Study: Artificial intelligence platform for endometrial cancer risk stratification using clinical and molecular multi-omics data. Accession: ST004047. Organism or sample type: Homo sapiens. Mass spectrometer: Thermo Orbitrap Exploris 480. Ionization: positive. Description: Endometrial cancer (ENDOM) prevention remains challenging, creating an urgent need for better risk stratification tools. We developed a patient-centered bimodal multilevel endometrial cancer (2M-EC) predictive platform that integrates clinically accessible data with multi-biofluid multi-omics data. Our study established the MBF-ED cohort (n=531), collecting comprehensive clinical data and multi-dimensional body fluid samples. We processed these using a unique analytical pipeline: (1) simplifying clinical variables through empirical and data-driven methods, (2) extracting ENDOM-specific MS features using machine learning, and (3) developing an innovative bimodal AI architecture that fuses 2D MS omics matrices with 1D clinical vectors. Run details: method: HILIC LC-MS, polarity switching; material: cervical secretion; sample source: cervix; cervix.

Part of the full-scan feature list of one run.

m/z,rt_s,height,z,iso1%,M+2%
952.410,554,5.9e5,-,-,-
714.559,554,5.3e5,3,141,-
952.966,554,4.1e5,-,-,-
714.476,554,3.4e5,3,207,-
781.790,554,3.4e5,-,-,-
952.854,554,3.3e5,-,-,-
1071.210,554,3.1e5,2,126,-
1071.460,554,3.0e5,2,114,-
1077.083,554,2.9e5,-,-,-
953.077,554,2.9e5,-,-,-
1074.331,554,2.9e5,-,-,-
1076.954,554,2.6e5,-,-,-
857.871,554,2.5e5,-,-,-
1076.707,554,2.4e5,2,170,-
84.081,555,1.3e6,-,-,-
147.113,555,1.3e6,-,-,-
952.632,555,8.5e5,-,-,-
857.570,555,8.5e5,-,-,-
857.370,555,8.0e5,-,-,-
857.269,555,8.0e5,-,-,-
779.792,555,7.4e5,-,-,-
779.336,555,7.3e5,-,-,-
714.643,555,6.7e5,3,112,-
1074.208,555,5.5e5,-,-,-
1074.082,555,5.0e5,-,-,-
952.741,555,4.8e5,-,-,-
158.092,555,4.4e5,-,-,-
1071.333,555,4.1e5,2,76,-
779.974,555,3.7e5,-,-,-
781.607,555,3.3e5,-,-,-
1076.831,555,3.2e5,2,68,-
859.668,555,3.0e5,-,-,-
779.245,555,3.0e5,-,-,-
954.962,555,2.7e5,-,-,-
1074.709,555,2.7e5,-,-,-
252.163,555,2.6e5,-,-,-
1074.583,555,2.6e5,-,-,-
781.334,555,2.6e5,-,-,-
857.769,555,2.5e5,-,-,-
859.568,555,2.3e5,-,-,-
